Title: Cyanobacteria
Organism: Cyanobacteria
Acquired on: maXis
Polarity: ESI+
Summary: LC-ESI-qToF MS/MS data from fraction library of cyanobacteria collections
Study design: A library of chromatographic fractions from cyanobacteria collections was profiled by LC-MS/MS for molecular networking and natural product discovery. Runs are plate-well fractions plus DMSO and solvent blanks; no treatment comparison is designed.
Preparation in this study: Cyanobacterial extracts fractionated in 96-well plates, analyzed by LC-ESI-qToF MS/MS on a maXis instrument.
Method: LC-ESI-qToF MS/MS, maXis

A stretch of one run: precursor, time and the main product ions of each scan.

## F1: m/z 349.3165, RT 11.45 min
90.976   331
158.120   397
175.954   355
218.172   297
283.233   479
305.676   545
308.210   289
318.208   322
335.263   380
346.386   289
347.126   768
347.170   1000
347.214   587
347.284   273
347.300   207

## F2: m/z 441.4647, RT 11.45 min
134.999   86
197.936   91
212.233   100
224.246   111
226.957   132
233.144   95
306.898   107
309.203   125
313.068   93
316.159   91
352.808   100
353.237   100
357.153   138
371.152   91
396.219   79
396.358   91
399.239   91
438.244   225
438.504   1000
439.240   293
439.305   86
439.505   479

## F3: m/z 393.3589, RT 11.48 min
108.080   482
122.093   647
149.024   565
158.961   977
161.908   647
190.963   423
224.109   482
226.945   1000
246.795   541
256.961   447
315.194   518
329.213   518
352.352   412
377.250   412
391.166   412
391.210   459
391.272   423

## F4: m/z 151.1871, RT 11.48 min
44.980   78
48.923   54
93.060   58
99.874   85
105.056   67
106.064   77
115.053   50
115.960   70
118.966   55
120.079   213
121.088   84
122.105   50
134.094   222
135.104   1000
136.108   81
137.863   72
148.112   57
149.117   62

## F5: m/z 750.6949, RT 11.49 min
108.084   80
196.137   92
219.068   85
226.950   104
229.118   64
242.927   76
311.008   67
325.075   72
335.208   66
476.991   66
498.906   73
509.553   67
519.275   64
532.228   67
613.337   70
635.402   85
693.336   94
709.378   1000
710.379   639
711.385   611
712.380   177
713.379   114
714.389   95
746.844   108
747.566   135
747.834   137
748.581   271
748.854   79

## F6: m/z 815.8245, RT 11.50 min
147.994   191
151.035   219
226.953   1000
243.937   171
254.978   195
259.090   163
265.970   163
269.999   199
320.855   167
350.871   171
362.923   386
381.133   203
382.914   179
399.212   171
407.967   171
409.238   175
409.955   215
527.831   163
543.465   167
584.794   179
594.404   199
609.829   163
658.364   187
702.879   183
730.413   175
747.563   167
751.881   228
811.777   203

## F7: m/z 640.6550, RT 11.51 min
107.960   440
122.097   490
123.911   460
136.014   440
137.107   520
171.071   520
197.117   410
219.124   440
226.952   690
241.872   480
265.959   1000
267.052   450
283.261   750
284.816   460
285.273   400
285.313   630
404.934   760
431.934   420
435.157   410
498.897   430
508.937   500
566.888   420
569.323   680
591.308   410
595.463   510
637.355   740
638.356   570
638.615   460

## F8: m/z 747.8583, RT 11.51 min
128.956   40
135.081   43
200.951   44
226.950   63
226.980   43
227.957   41
232.987   47
406.949   42
411.197   45
430.931   39
474.947   39
496.593   41
635.445   51
683.431   64
693.352   67
694.341   54
709.380   1000
710.385   385
711.377   321
711.637   42
712.379   73
727.388   45
743.404   39
743.831   50
744.846   60
745.255   38
745.575   64
745.945   39

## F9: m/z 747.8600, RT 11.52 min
135.011   36
226.953   111
241.977   35
300.046   35
311.940   37
317.042   33
411.209   33
430.910   42
473.028   34
474.949   40
476.101   34
516.884   32
537.936   33
636.470   33
638.482   31
693.353   90
694.350   81
709.381   1000
710.385   310
710.489   33
711.381   324
712.382   43
728.118   39
744.834   50
745.430   35
745.551   60
745.596   43
746.114   31

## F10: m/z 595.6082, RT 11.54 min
121.067   365
155.035   428
158.965   841
214.110   516
226.953   690
232.070   389
232.131   508
252.875   698
265.964   603
268.314   437
320.951   357
336.802   381
362.924   1000
388.860   389
393.195   373
430.917   397
432.910   349
469.248   397
497.382   413
506.378   532
509.277   492
510.565   365
525.287   937
553.448   476
554.448   357
555.451   373
593.368   365
593.496   555

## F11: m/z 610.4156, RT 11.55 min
129.993   97
135.956   95
147.063   232
175.949   97
184.899   173
200.120   112
221.089   112
266.998   209
268.001   131
268.962   95
268.992   105
282.312   203
283.050   150
285.010   97
299.063   249
306.895   101
325.063   110
355.068   1000
356.073   177
357.062   105
396.125   108
401.997   105
406.949   110
492.575   122
520.579   103
547.387   110
573.354   133
608.667   101

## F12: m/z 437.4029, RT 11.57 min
133.083   614
135.006   719
149.027   877
165.007   1000
184.891   614
185.885   649
208.162   790
251.166   1000
300.976   737
320.856   719
321.139   737
365.074   860
375.196   754
388.851   807
406.047   807
406.312   702
432.653   860
434.300   526
435.212   947

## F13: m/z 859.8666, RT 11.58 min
174.098   308
185.083   225
197.972   231
226.950   1000
251.093   290
265.963   272
286.908   243
294.943   509
320.863   326
336.900   278
362.926   385
367.210   237
393.211   391
430.920   485
438.504   243
441.286   414
442.286   231
466.819   231
494.559   462
495.566   562
498.892   237
515.870   266
556.338   237
725.124   272
760.432   237
793.717   231
855.570   308
857.616   331

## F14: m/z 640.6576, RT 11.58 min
122.094   547
129.986   432
183.099   405
197.980   270
201.109   270
207.093   297
226.950   263
336.937   270
341.356   318
401.948   263
446.041   297
485.222   318
490.963   304
504.955   291
520.585   263
525.295   297
553.226   263
570.310   365
592.333   331
604.336   358
620.418   263
620.676   351
634.865   311
637.384   338
638.219   1000
638.362   297
638.409   372
638.616   277

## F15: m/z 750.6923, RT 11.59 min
430.918   25
693.351   75
694.349   32
695.346   40
709.380   1000
710.383   402
711.380   532
712.382   174
713.381   48
747.569   26
748.573   31

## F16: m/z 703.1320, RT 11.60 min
113.019   107
153.054   102
158.963   406
189.051   92
226.950   1000
253.876   105
259.112   113
285.145   92
289.102   90
290.102   92
291.222   100
294.940   205
296.999   90
321.107   113
345.162   372
361.137   146
362.922   240
430.914   519
431.914   193
498.898   299
499.908   130
530.324   94
536.252   94
566.887   339
569.031   92
667.457   90
701.403   103
701.549   103

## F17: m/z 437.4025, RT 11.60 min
225.108   349
228.194   359
230.992   340
320.872   387
372.158   340
419.359   359
423.378   387
434.210   434
434.282   1000
435.204   264
435.229   821
435.292   661

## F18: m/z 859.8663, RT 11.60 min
158.964   212
226.950   1000
242.928   262
242.990   192
243.949   212
270.975   185
305.196   235
320.865   365
330.735   188
362.866   231
362.927   338
430.909   227
441.301   227
445.243   162
452.515   196
466.287   188
494.575   258
534.576   158
575.204   169
592.992   162
602.792   169
624.837   162
661.394   208
728.020   173
758.858   173
801.676   169
855.552   158
857.718   173

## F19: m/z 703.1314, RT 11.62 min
105.075   95
128.952   91
158.963   362
196.085   101
226.951   1000
289.100   202
294.934   144
315.156   99
326.889   146
330.960   101
345.161   314
362.139   105
362.926   225
365.894   97
381.114   97
401.222   174
402.244   97
430.913   931
432.909   184
434.427   101
494.671   101
498.899   261
501.952   93
566.896   271
592.398   101
634.878   117
699.475   107
701.390   340

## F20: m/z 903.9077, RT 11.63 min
158.966   225
161.127   82
187.062   91
226.778   89
226.950   1000
227.950   91
294.936   197
333.957   84
339.100   84
345.195   102
362.928   297
363.931   93
430.913   282
517.065   84
519.267   89
566.889   190
566.969   86
567.902   87
606.272   104
634.877   212
702.873   145
770.851   97
771.470   87
804.864   110
838.840   113
888.587   91
901.544   149
902.127   84

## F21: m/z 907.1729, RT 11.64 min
226.951   1000
227.955   118
266.990   95
271.981   127
283.264   181
294.939   136
302.166   107
306.903   116
309.992   136
336.924   100
355.081   100
362.923   465
365.928   104
386.912   98
401.934   125
430.916   254
494.562   331
495.570   118
498.912   342
537.909   136
566.892   179
634.880   336
702.859   215
770.853   200
842.341   125
903.565   372
904.569   259
904.658   100

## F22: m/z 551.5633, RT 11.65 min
129.992   149
150.129   155
189.079   146
241.272   128
247.112   140
254.286   179
256.270   134
271.139   149
417.752   167
430.926   131
465.245   258
465.296   143
481.266   419
482.265   219
492.540   134
493.561   125
494.543   164
503.247   140
506.518   128
507.576   125
508.482   167
508.544   1000
509.546   249
510.538   128
548.301   149
548.842   140
549.344   310
549.603   176

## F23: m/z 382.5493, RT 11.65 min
130.127   1000
151.077   755
158.150   667
195.124   1000
226.955   702
273.095   772
297.336   632
338.375   702
342.211   702
347.339   649
354.373   649

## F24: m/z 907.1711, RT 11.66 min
129.984   82
158.963   134
226.950   1000
227.961   128
231.104   88
265.965   100
311.289   128
362.928   213
430.912   248
456.836   113
463.289   93
494.569   208
498.901   224
531.252   83
566.895   137
605.905   82
634.869   184
635.875   108
656.956   85
702.862   119
702.980   83
770.851   148
838.836   171
902.577   96
903.562   285
903.749   151
904.574   204
905.573   136

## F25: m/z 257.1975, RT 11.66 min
81.879   392
152.098   373
170.081   392
174.109   559
187.060   343
189.083   432
202.115   480
238.250   363
239.147   451
255.124   1000
255.165   412

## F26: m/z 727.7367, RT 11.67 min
158.962   186
207.065   119
226.949   199
227.957   138
254.279   116
311.263   130
314.973   147
320.860   194
321.865   133
327.148   155
349.185   125
353.901   141
363.917   127
390.998   122
407.333   125
424.990   144
430.907   175
434.888   125
439.264   138
498.925   138
522.837   119
589.428   147
595.861   119
609.898   166
685.444   266
686.439   271
725.366   127
725.590   1000

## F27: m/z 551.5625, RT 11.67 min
149.056   95
213.014   116
226.248   97
226.950   120
244.121   104
254.287   141
255.299   97
259.112   97
265.964   171
282.310   152
283.274   104
295.151   97
295.257   111
298.349   116
465.243   127
467.268   132
481.258   344
482.273   109
485.294   146
503.257   171
508.455   95
508.545   1000
509.546   337
543.874   102
547.847   106
548.874   92
549.353   277
549.604   118

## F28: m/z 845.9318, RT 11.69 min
169.941   359
187.071   311
207.108   347
226.950   1000
233.086   263
235.107   353
265.962   365
278.223   311
279.086   766
280.088   701
293.199   263
297.099   683
395.869   323
405.949   323
461.232   269
463.251   263
472.902   281
515.890   293
561.343   365
566.889   299
569.299   299
635.495   329
673.469   479
708.934   287
734.503   305
785.583   509
843.504   797
843.644   641

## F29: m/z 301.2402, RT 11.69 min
165.012   938
184.891   750
207.002   1000
231.129   729
252.876   855
257.041   896
285.166   938
299.174   855
299.223   729
299.354   729

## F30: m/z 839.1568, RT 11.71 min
139.105   123
158.961   275
197.971   96
226.952   1000
279.085   140
294.935   127
362.926   292
417.301   98
420.208   108
430.914   623
431.919   119
445.291   92
494.582   98
496.563   108
498.895   115
507.142   123
566.890   363
568.891   92
573.070   100
599.053   96
634.874   215
702.867   292
703.874   100
730.533   102
770.845   225
771.503   173
772.477   112
773.501   160
